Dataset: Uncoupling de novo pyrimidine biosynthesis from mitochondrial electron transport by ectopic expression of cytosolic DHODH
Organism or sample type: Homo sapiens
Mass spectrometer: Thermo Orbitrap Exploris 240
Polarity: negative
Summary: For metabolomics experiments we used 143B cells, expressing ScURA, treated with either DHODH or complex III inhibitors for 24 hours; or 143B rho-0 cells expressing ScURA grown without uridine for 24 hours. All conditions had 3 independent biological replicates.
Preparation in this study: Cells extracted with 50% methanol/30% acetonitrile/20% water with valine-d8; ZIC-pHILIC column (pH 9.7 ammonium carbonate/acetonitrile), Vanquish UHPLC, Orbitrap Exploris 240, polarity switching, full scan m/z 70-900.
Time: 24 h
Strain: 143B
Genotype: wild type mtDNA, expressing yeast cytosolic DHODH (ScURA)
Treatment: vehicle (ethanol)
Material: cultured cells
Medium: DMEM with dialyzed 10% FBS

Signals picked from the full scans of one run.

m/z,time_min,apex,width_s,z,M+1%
61.997,6.65,2.5e6,4,-,-
217.048,6.66,3.0e6,15,-,-
245.043,6.68,3.0e6,7,1,8
112.986,6.68,2.1e6,11,-,-
60.993,6.69,1.5e8,7,-,-
60.993,6.71,1.6e8,9,-,-
96.970,6.71,1.9e7,14,1,1
61.988,6.74,1.6e6,9,-,-
96.970,6.80,2.0e7,7,-,-
98.967,6.80,7.5e6,8,1,1
112.986,6.80,2.3e6,14,-,-
92.928,6.83,2.2e6,5,-,-
60.993,6.85,3.4e8,6,-,-
308.099,6.85,8.7e6,11,1,11
60.993,6.87,3.5e8,5,-,-
60.993,6.90,4.0e8,7,-,-
195.051,6.90,2.5e6,5,-,-
215.033,6.94,1.9e7,5,-,-
62.997,6.94,5.2e6,13,-,-
60.992,6.94,3.3e6,8,-,-
118.051,6.99,1.2e7,4,-,-
215.033,7.02,4.9e7,5,1,7
118.051,7.07,1.8e7,9,1,5
259.091,7.08,1.8e6,7,1,16
298.114,7.11,1.4e7,20,1,12
60.993,7.13,4.1e8,15,1,2
61.988,7.14,3.0e6,31,-,-
89.024,7.14,2.0e6,11,-,-
60.993,7.16,4.0e8,4,1,2
60.993,7.18,4.0e8,5,1,2
60.993,7.19,4.2e8,4,-,-
171.006,7.19,3.1e6,4,-,-
124.007,7.22,3.9e6,8,-,-
179.056,7.22,2.6e6,7,-,-
436.159,7.22,1.6e6,10,1,17
318.096,7.24,4.3e6,10,1,12
171.006,7.24,3.5e6,7,-,-
60.993,7.27,4.1e8,6,-,-
62.997,7.27,5.4e6,18,-,-
367.105,7.28,3.1e6,25,-,-
89.024,7.28,3.0e6,9,-,-
145.062,7.33,3.5e6,4,-,-
60.993,7.35,4.2e8,7,-,-
195.051,7.35,7.1e6,11,1,7
179.056,7.35,4.1e6,10,1,6
61.988,7.35,3.8e6,13,-,-
89.024,7.35,3.6e6,7,-,-
359.119,7.35,2.7e6,13,1,14
71.014,7.35,2.6e6,20,-,-
88.040,7.36,3.2e6,7,-,-
113.024,7.36,1.9e6,17,1,7
94.981,7.36,1.8e6,15,-,-
60.993,7.38,4.0e8,5,1,2
217.030,7.38,5.8e6,7,-,-
60.993,7.41,4.1e8,4,1,2
188.056,7.42,2.1e6,4,-,-
325.125,7.44,1.7e7,9,1,13
60.993,7.49,4.2e8,7,-,-
145.062,7.49,8.0e7,5,1,3
328.059,7.49,2.1e6,23,1,14
127.051,7.49,1.7e6,5,-,-
313.113,7.52,4.4e6,11,1,12
60.993,7.55,4.1e8,4,1,2
188.056,7.55,1.3e7,7,-,-
291.131,7.55,3.1e6,9,1,11
145.062,7.56,1.3e8,8,1,0
146.046,7.56,1.9e6,3,-,-
60.993,7.58,4.3e8,7,-,-
146.065,7.58,7.3e6,10,1,11
127.051,7.58,3.2e6,8,-,-
94.981,7.58,2.9e6,7,-,-
60.993,7.61,4.2e8,4,1,0
808.171,7.63,2.6e6,8,1,27
662.102,7.64,9.0e6,11,1,25
540.054,7.64,2.2e6,11,1,19
60.993,7.66,4.3e8,5,1,0
307.074,7.66,1.6e6,15,-,-
94.981,7.69,5.0e6,11,-,-
60.993,7.70,4.3e8,8,-,-
613.160,7.72,7.7e6,10,1,28
60.993,7.73,4.3e8,4,-,-
306.076,7.73,1.5e8,15,1,11
152.535,7.73,2.4e6,11,-,-
272.089,7.73,1.5e6,14,1,22
305.045,7.75,2.7e6,12,1,12
304.061,7.75,2.6e6,12,1,10
174.041,7.77,2.8e6,4,-,-
60.993,7.78,4.2e8,6,-,-
60.993,7.81,4.2e8,4,-,-
231.062,7.81,1.9e6,9,-,-
188.056,7.83,4.4e7,11,1,8
128.035,7.84,2.7e6,7,1,9
60.993,7.86,4.3e8,4,-,-
146.046,7.86,9.6e7,5,1,6
261.073,7.87,1.7e6,10,1,18
60.993,7.89,4.3e8,4,-,-
128.035,7.89,3.8e6,7,1,7
182.059,7.89,2.1e6,12,-,-
96.970,7.91,4.4e6,15,-,-
315.081,7.91,2.2e6,8,1,14
